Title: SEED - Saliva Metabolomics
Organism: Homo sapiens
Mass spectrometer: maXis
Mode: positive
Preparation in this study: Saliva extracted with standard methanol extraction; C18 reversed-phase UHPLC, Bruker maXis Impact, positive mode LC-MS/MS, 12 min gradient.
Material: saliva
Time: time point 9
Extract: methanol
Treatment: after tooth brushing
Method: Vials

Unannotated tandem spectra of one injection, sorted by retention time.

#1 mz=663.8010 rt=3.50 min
mz: [70.0648, 136.0752, 169.1331, 193.0971, 221.0928, 233.1289, 245.1130, 246.1174, 389.1796, 407.2291]
i: [757, 2290, 771, 1436, 792, 753, 10000, 1085, 1007, 1243]

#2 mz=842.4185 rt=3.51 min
mz: [147.0765, 226.1183, 233.1295, 244.1290, 245.1314, 355.1610, 389.1824, 454.2303, 827.4250, 828.4264]
i: [1715, 1097, 784, 10000, 1051, 1290, 1770, 758, 1141, 726]

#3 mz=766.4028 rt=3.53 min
mz: [126.0549, 195.1127, 310.1758, 407.2276, 504.2800, 517.7726, 566.2979, 614.8242, 615.3258, 615.8267]
i: [2839, 3198, 4670, 3477, 10000, 4385, 3103, 8760, 7676, 3218]

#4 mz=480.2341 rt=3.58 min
mz: [110.0715, 120.0809, 136.0760, 166.0614, 173.0925, 207.1245, 235.1192, 249.1232, 273.1352, 277.1175]
i: [1852, 10000, 1262, 1333, 2389, 1669, 5698, 2896, 1410, 1375]

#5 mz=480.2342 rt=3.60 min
mz: [110.0712, 120.0809, 136.0759, 166.0616, 173.0923, 207.1243, 235.1191, 249.1238, 273.1349, 277.1187]
i: [2008, 10000, 1122, 1272, 2098, 1656, 4814, 2385, 1184, 1334]

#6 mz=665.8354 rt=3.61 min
mz: [70.0657, 136.0758, 155.0811, 173.0925, 195.1131, 219.1495, 230.1139, 279.1342, 292.1667, 649.3340]
i: [1693, 2142, 2448, 10000, 2004, 2179, 5244, 3701, 2454, 1654]

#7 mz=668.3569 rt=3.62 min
mz: [126.0551, 136.0759, 155.0816, 173.0923, 195.1129, 219.1491, 230.1140, 279.1344, 292.1657, 547.7651]
i: [1644, 3291, 2397, 10000, 2742, 2212, 5625, 2013, 2354, 2598]

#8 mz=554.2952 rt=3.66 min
mz: [70.0650, 120.0807, 126.0551, 181.1152, 195.1129, 219.1493, 279.1337, 292.1655, 376.1855, 389.2176]
i: [3235, 6387, 3276, 4675, 8174, 4404, 9478, 5049, 5972, 10000]

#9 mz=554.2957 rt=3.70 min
mz: [120.0811, 126.0551, 181.1154, 195.1130, 219.1492, 279.1334, 292.1666, 376.1851, 389.2177, 473.2371]
i: [5664, 2720, 4639, 7363, 3604, 8799, 5122, 5786, 10000, 2834]

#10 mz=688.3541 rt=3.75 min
mz: [126.0548, 155.0815, 173.0924, 177.1024, 195.1131, 205.0975, 230.1139, 292.1670, 587.2800, 684.3314]
i: [1530, 2878, 10000, 3542, 2737, 3992, 5830, 2598, 3037, 2725]

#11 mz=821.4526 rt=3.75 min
mz: [213.1238, 310.1764, 311.1792, 407.2284, 408.2319, 504.2805, 505.2838, 512.2856, 651.3481, 821.4529]
i: [1644, 4485, 795, 4753, 1208, 10000, 2878, 861, 936, 1155]

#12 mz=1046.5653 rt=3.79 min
mz: [438.2351, 535.2877, 536.2896, 632.3392, 633.3429, 729.3918, 730.3950, 731.3971, 876.4585, 1046.5640]
i: [2089, 5283, 1537, 4016, 1384, 10000, 4175, 1111, 1359, 8096]

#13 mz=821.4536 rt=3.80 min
mz: [195.1134, 213.1238, 310.1766, 407.2290, 408.2327, 504.2810, 505.2842, 512.2855, 651.3482, 821.4526]
i: [736, 1606, 4360, 4912, 1131, 10000, 2949, 756, 952, 1169]

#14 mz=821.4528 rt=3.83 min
mz: [195.1132, 213.1238, 310.1764, 407.2285, 408.2312, 504.2805, 505.2838, 512.2856, 651.3472, 821.4521]
i: [710, 1367, 3850, 4465, 1061, 10000, 3123, 793, 1021, 1311]

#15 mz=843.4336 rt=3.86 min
mz: [136.0764, 229.1549, 244.1299, 526.2635, 527.2667, 528.2713, 649.3328, 746.3811, 747.3925, 843.4337]
i: [102, 155, 100, 867, 178, 68, 71, 272, 77, 10000]

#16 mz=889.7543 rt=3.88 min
mz: [136.0759, 147.0768, 226.1192, 233.1290, 244.1295, 245.1322, 355.1610, 389.1816, 614.2908, 857.4132]
i: [1102, 1602, 1707, 1011, 10000, 1254, 2133, 3193, 1312, 1173]

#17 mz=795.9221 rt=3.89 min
mz: [212.1399, 226.1189, 229.1548, 263.1391, 264.1419, 279.1346, 323.1713, 474.2449, 585.3010, 586.3054]
i: [1254, 1530, 2588, 10000, 1620, 1216, 3132, 1451, 5986, 1959]

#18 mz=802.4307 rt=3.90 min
mz: [70.0651, 126.0551, 195.1133, 279.1339, 280.1375, 441.9116, 442.2465, 474.2612, 662.3621, 662.8643]
i: [980, 1008, 1137, 10000, 1548, 1204, 919, 820, 2542, 1677]

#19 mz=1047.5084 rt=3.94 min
mz: [147.0768, 226.1188, 227.1031, 244.1293, 245.1311, 279.1346, 355.1608, 389.1821, 504.2425, 729.3823]
i: [1481, 2317, 892, 10000, 1487, 3247, 1357, 2439, 1731, 936]

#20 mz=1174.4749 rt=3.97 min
mz: [310.2126, 548.2303, 661.3152, 729.3904, 808.3810, 832.3088, 1043.4525, 1043.9515, 1172.1320, 1172.6353]
i: [3789, 10000, 3606, 3418, 3445, 3679, 4456, 4341, 3425, 4709]

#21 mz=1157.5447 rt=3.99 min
mz: [226.1187, 279.1342, 280.1379, 389.1813, 504.2443, 505.2464, 667.3073, 886.3706, 1082.4889, 1083.4939]
i: [4536, 10000, 1461, 991, 6602, 1698, 1068, 997, 1714, 998]

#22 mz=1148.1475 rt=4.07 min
mz: [211.1443, 310.2124, 433.2039, 455.1773, 548.2291, 699.2443, 798.3098, 808.3780, 1003.4662, 1003.9664]
i: [4058, 4641, 3904, 5967, 10000, 5908, 3879, 3538, 3940, 3972]

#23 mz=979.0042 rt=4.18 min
mz: [376.1871, 473.2379, 474.2407, 570.2906, 596.8085, 597.3109, 667.3422, 668.3476, 861.4471, 862.4500]
i: [8604, 10000, 3127, 6870, 3987, 3022, 8350, 3291, 9102, 4734]

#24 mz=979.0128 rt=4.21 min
mz: [279.1376, 376.1893, 473.2412, 474.2434, 570.2969, 596.8144, 614.8294, 667.3492, 861.4533, 862.4592]
i: [3196, 8291, 10000, 3279, 7261, 3557, 3416, 7456, 8892, 3899]

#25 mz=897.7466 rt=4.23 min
mz: [116.0730, 195.1154, 318.1512, 438.2414, 535.2966, 614.3417, 632.3502, 662.3752, 729.4031, 730.4061]
i: [4690, 5317, 5186, 8062, 7866, 4851, 5938, 6064, 10000, 4646]

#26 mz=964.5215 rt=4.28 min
mz: [195.1170, 279.1391, 323.1775, 376.1930, 473.2469, 474.2525, 570.3018, 667.3546, 861.4648, 862.4672]
i: [2598, 3425, 2930, 10000, 8711, 4023, 5044, 6011, 5825, 2549]

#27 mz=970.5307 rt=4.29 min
mz: [279.1384, 323.1769, 376.1935, 473.2474, 474.2522, 570.3004, 571.3054, 667.3559, 861.4655, 862.4663]
i: [3086, 3201, 10000, 8433, 4338, 4534, 2167, 5757, 4580, 2473]

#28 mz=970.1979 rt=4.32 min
mz: [279.1400, 323.1774, 376.1943, 377.1960, 473.2468, 474.2508, 570.3021, 667.3555, 861.4634, 862.4668]
i: [3657, 3323, 10000, 2520, 7856, 4746, 4385, 5698, 4275, 2463]

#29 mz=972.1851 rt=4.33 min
mz: [279.1382, 323.1770, 376.1932, 473.2462, 474.2524, 570.3013, 667.3541, 668.3596, 861.4619, 862.4634]
i: [3015, 3008, 10000, 7544, 2925, 4204, 5015, 2104, 4736, 2368]

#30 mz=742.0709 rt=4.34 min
mz: [120.0826, 126.0579, 155.0837, 195.1172, 279.1386, 376.1926, 389.2262, 473.2475, 570.3000, 667.3542]
i: [5122, 3174, 4897, 4778, 7798, 10000, 4719, 6616, 5151, 5239]

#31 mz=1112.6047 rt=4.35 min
mz: [376.1942, 473.2472, 474.2521, 570.3011, 571.3015, 667.3541, 668.3601, 861.4636, 862.4662, 863.4681]
i: [3809, 6626, 1610, 4690, 1765, 7134, 2971, 10000, 4595, 1340]

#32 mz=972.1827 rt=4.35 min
mz: [217.1418, 279.1374, 323.1792, 376.1935, 473.2458, 474.2556, 570.3027, 667.3561, 861.4658, 862.4755]
i: [3115, 5029, 2585, 10000, 7910, 3611, 4548, 4473, 5054, 2498]

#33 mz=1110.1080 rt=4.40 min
mz: [438.2423, 535.2957, 596.8200, 614.3395, 632.3507, 729.4025, 730.4073, 861.4641, 1095.5792, 1096.5835]
i: [5146, 5928, 2981, 3816, 4651, 10000, 3755, 2262, 7573, 4363]

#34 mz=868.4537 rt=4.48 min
mz: [195.1176, 279.1378, 302.1545, 376.1942, 377.1963, 473.2463, 570.3018, 667.3558, 696.3802, 861.4598]
i: [2776, 3289, 3530, 10000, 2620, 7715, 4189, 6309, 7236, 3879]

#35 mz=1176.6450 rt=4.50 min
mz: [195.1174, 341.1890, 438.2420, 535.2966, 536.3004, 614.3393, 632.3495, 729.4041, 730.4070, 876.4749]
i: [1967, 2316, 6045, 6714, 2100, 2964, 4824, 10000, 5034, 1982]

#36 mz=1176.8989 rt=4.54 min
mz: [195.1170, 341.1879, 438.2430, 535.2973, 536.2982, 614.3406, 632.3503, 729.4037, 730.4048, 876.4761]
i: [1777, 2256, 4768, 5332, 2367, 2566, 3953, 10000, 4111, 1825]

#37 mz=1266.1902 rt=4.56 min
mz: [438.2414, 535.2964, 536.2989, 614.3393, 632.3503, 696.3826, 729.4035, 730.4081, 1018.5554, 1024.5438]
i: [4106, 5454, 1705, 2267, 3486, 3604, 10000, 3772, 1510, 1523]

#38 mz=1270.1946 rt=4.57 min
mz: [438.2431, 535.2966, 614.3389, 632.3485, 696.3831, 697.3847, 729.4048, 730.4068, 1121.6094, 1121.9399]
i: [4875, 6636, 2244, 3875, 5176, 2063, 10000, 5083, 2493, 2118]

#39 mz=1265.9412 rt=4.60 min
mz: [195.1170, 438.2421, 535.2984, 614.3405, 632.3478, 633.3544, 696.3818, 729.4038, 730.4092, 1024.5463]
i: [1705, 4651, 5508, 2576, 2974, 1685, 4016, 10000, 4436, 1711]

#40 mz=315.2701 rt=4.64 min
mz: [85.1018, 95.0870, 137.1351, 155.1458, 212.2052, 213.2086]
i: [238, 308, 212, 1548, 10000, 1069]

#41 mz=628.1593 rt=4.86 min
mz: [89.0615, 102.0687, 133.0883, 144.0787, 146.0970, 155.1028, 166.0928, 177.1149, 221.1402, 625.0497]
i: [5249, 2725, 10000, 2593, 1716, 1980, 2314, 5068, 1786, 1647]

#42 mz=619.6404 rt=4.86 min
mz: [133.0885, 351.9677, 393.9780, 413.9840, 415.9850, 455.9942, 476.0023, 477.9960, 540.0162, 558.0245]
i: [1137, 866, 2639, 1122, 1326, 1542, 1703, 3633, 10000, 3044]

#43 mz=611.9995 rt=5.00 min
mz: [89.0622, 102.0702, 124.0831, 133.0884, 144.0797, 146.0979, 155.1035, 166.0923, 177.1156, 221.1416]
i: [5952, 4832, 2322, 10000, 2788, 2715, 2496, 2554, 7051, 1791]

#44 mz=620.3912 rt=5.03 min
mz: [331.9603, 393.9791, 413.9829, 415.9808, 455.9962, 476.0019, 478.0000, 540.0157, 541.0176, 558.0244]
i: [1111, 2256, 1090, 1263, 1885, 2019, 3457, 10000, 969, 3501]

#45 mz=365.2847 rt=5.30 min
mz: [126.0551, 183.1782, 240.2372, 241.2404, 262.2195, 263.2241, 307.2783, 308.2812, 365.2841]
i: [2783, 641, 9951, 1732, 4624, 593, 10000, 1625, 3325]

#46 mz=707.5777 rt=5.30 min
mz: [126.0550, 240.2365, 262.2192, 263.2229, 307.2781, 308.2825, 365.2845, 366.2878, 367.2898, 707.5785]
i: [677, 499, 1494, 241, 1504, 302, 10000, 2471, 303, 281]

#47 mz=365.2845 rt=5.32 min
mz: [109.1042, 126.0548, 183.1796, 240.2373, 241.2392, 262.2196, 263.2255, 307.2778, 308.2806, 365.2839]
i: [247, 3123, 607, 10000, 1609, 4841, 531, 9604, 1821, 2825]

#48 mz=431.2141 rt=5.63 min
mz: [105.0724, 107.0872, 111.0444, 119.0873, 120.0917, 133.0672, 134.0708, 135.0831, 136.0863, 151.0779]
i: [280, 983, 227, 2864, 265, 10000, 1119, 1803, 328, 247]

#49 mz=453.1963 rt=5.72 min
mz: [89.0633, 137.0476, 310.2735, 319.1226, 320.1188, 439.2820, 453.1941]
i: [236, 3726, 453, 661, 364, 337, 10000]

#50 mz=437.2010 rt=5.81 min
mz: [107.0882, 119.0880, 127.0869, 135.0050, 169.0497, 259.0960, 303.1259, 304.1282, 305.1369, 437.2000]
i: [53, 101, 60, 62, 115, 192, 1847, 364, 60, 10000]

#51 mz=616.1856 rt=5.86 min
mz: [133.0890, 498.1609, 540.0137, 555.1778, 556.1791, 557.1708, 558.1725, 559.1774, 614.1914, 616.1842]
i: [204, 174, 335, 318, 152, 3591, 1388, 368, 518, 10000]

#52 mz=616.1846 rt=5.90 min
mz: [89.0614, 311.1315, 540.0107, 555.1723, 557.1704, 558.0226, 558.1741, 559.1746, 614.1895, 616.1843]
i: [308, 579, 330, 323, 3970, 232, 1512, 295, 1014, 10000]

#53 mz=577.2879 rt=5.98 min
mz: [142.9407, 289.1464, 311.1309, 312.1348, 313.1278, 329.1419]
i: [2061, 251, 10000, 1519, 482, 417]

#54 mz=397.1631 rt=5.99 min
mz: [112.9915, 131.0035, 136.9236, 149.0157, 154.9325, 167.0272, 210.9646, 228.9728, 246.9831, 397.1609]
i: [961, 8584, 1794, 6724, 1016, 941, 670, 10000, 4658, 1252]

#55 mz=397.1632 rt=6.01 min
mz: [112.9950, 119.0036, 131.0038, 149.0145, 154.9335, 167.0261, 172.9453, 210.9603, 228.9735, 246.9831]
i: [710, 567, 10000, 4834, 692, 2112, 525, 734, 5903, 5859]

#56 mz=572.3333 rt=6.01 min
mz: [120.9585, 122.9567, 142.9409, 289.1492, 290.1496, 291.1450, 307.1608, 311.1313]
i: [3538, 667, 2981, 9399, 1647, 612, 483, 10000]

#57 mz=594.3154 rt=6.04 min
mz: [142.9408, 311.1313, 312.1350, 313.1301, 329.1422]
i: [1399, 10000, 1142, 350, 460]

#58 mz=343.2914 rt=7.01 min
mz: [82.0676, 86.0971, 125.0015, 184.0761, 185.0778, 240.2354, 264.2729, 265.2781]
i: [658, 1021, 1564, 10000, 505, 839, 5005, 1700]

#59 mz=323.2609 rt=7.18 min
mz: [80.9477, 93.0697, 186.2198, 323.2622]
i: [8848, 7788, 10000, 7500]

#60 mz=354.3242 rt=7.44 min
mz: [82.0663, 86.0984, 96.0817, 98.9860, 107.0903, 125.0022, 184.0763, 185.0786, 264.2732, 265.2766]
i: [324, 1470, 315, 244, 327, 2489, 10000, 559, 8442, 1558]
